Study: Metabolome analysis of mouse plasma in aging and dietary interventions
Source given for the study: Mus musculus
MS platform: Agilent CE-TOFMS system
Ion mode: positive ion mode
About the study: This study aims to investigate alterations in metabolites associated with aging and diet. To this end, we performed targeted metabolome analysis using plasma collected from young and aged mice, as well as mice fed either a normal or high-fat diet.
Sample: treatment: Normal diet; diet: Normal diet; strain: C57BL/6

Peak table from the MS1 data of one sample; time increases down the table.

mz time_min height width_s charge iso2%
165.058 19.49 5.0e3 5 - -
162.990 19.49 5.0e3 29 - -
84.961 19.49 3.6e3 19 - -
93.052 19.49 2.7e3 7 - -
66.775 19.51 3.7e3 7 - -
153.034 19.52 5.9e3 5 - -
425.213 19.53 6.6e3 15 - -
97.211 19.54 2.6e3 4 - -
421.354 19.55 2.6e3 1255 - -
297.239 19.56 2.8e3 5 - -
67.328 19.56 2.6e3 10 - -
55.037 19.57 1.2e4 5 - -
65.921 19.58 1.0e4 8 - -
66.024 19.58 9.0e3 17 - -
66.230 19.58 8.3e3 5 - -
66.540 19.58 4.9e3 5 - -
66.700 19.59 4.3e3 6 - -
66.611 19.62 4.6e3 5 - -
65.996 19.63 9.0e3 3 - -
68.017 19.64 4.1e3 13 - -
135.027 19.64 3.0e3 9 - -
134.997 19.65 7.7e3 27 - -
84.962 19.65 3.5e3 17 - -
125.039 19.67 2.8e3 29 - -
267.228 19.68 2.9e3 7 - -
307.086 19.69 3.7e3 9 - -
151.089 19.71 4.0e3 7 - -
65.794 19.72 1.3e4 5 - -
116.986 19.72 5.0e3 10 - -
66.531 19.73 5.2e3 7 - -
162.995 19.73 3.2e3 3 - -
153.035 19.74 6.1e3 7 - -
66.418 19.75 5.9e3 5 - -
66.747 19.75 4.2e3 5 - -
65.996 19.76 8.8e3 5 - -
97.171 19.76 8.8e3 75 - -
83.149 19.76 3.0e3 6 - -
93.052 19.76 2.7e3 33 - -
425.212 19.77 6.6e3 9 - -
68.022 19.78 4.0e3 5 - -
385.291 19.78 2.7e3 21 - -
68.075 19.78 2.7e3 12 - -
66.676 19.79 4.4e3 5 - -
107.072 19.79 3.3e3 7 - -
66.973 19.81 3.4e3 5 - -
66.936 19.85 3.3e3 9 - -
66.733 19.88 4.4e3 5 - -
162.991 19.88 4.0e3 15 - -
66.029 19.89 8.9e3 17 - -
425.220 19.89 6.8e3 35 - -
107.069 19.91 4.1e3 9 - -
68.018 19.93 4.1e3 7 - -
297.239 19.95 2.7e3 15 - -
153.030 19.96 6.8e3 43 - -
83.149 19.96 2.9e3 5 - -
65.944 19.98 9.5e3 6 - -
151.095 19.99 4.0e3 36 - -
66.230 20.03 8.4e3 13 - -
55.037 20.04 1.1e4 46 - -
369.301 20.06 4.7e3 248 - -
116.991 20.07 6.0e3 7 - -
162.990 20.07 4.8e3 9 - -
116.996 20.08 6.1e3 27 - -
162.995 20.08 4.8e3 17 - -
65.794 20.11 1.3e4 5 - -
66.160 20.12 1.3e4 12 - -
83.149 20.13 2.8e3 11 - -
66.648 20.15 4.4e3 7 - -
67.162 20.16 3.5e3 5 - -
165.059 20.18 4.0e3 5 - -
97.216 20.18 2.6e3 6 - -
107.073 20.19 4.1e3 29 - -
66.206 20.22 9.7e3 3 - -
425.213 20.22 6.9e3 12 - -
67.238 20.23 3.0e3 8 - -
93.049 20.25 3.0e3 7 - -
65.822 20.27 1.2e4 6 - -
425.219 20.27 6.9e3 6 - -
68.071 20.27 2.8e3 3 - -
87.081 20.27 2.7e3 37 - -
84.962 20.32 3.6e3 7 - -
111.991 20.32 2.6e3 7 - -
165.063 20.33 5.1e3 109 - -
83.149 20.33 2.8e3 17 - -
65.780 20.34 1.3e4 4 - -
97.171 20.35 5.7e3 74 - -
66.827 20.35 3.5e3 4 - -
311.254 20.38 5.1e3 245 - -
66.347 20.39 6.5e3 7 - -
107.072 20.39 3.9e3 5 - -
425.219 20.42 6.6e3 7 - -
93.049 20.42 2.9e3 3 - -
67.285 20.42 2.8e3 5 - -
267.228 20.42 2.6e3 21 - -
68.998 20.44 5.7e3 57 - -
68.021 20.44 4.0e3 17 - -
117.010 20.44 2.7e3 5 - -
66.024 20.45 8.7e3 12 - -
66.390 20.46 6.0e3 6 - -
162.990 20.47 4.3e3 7 - -
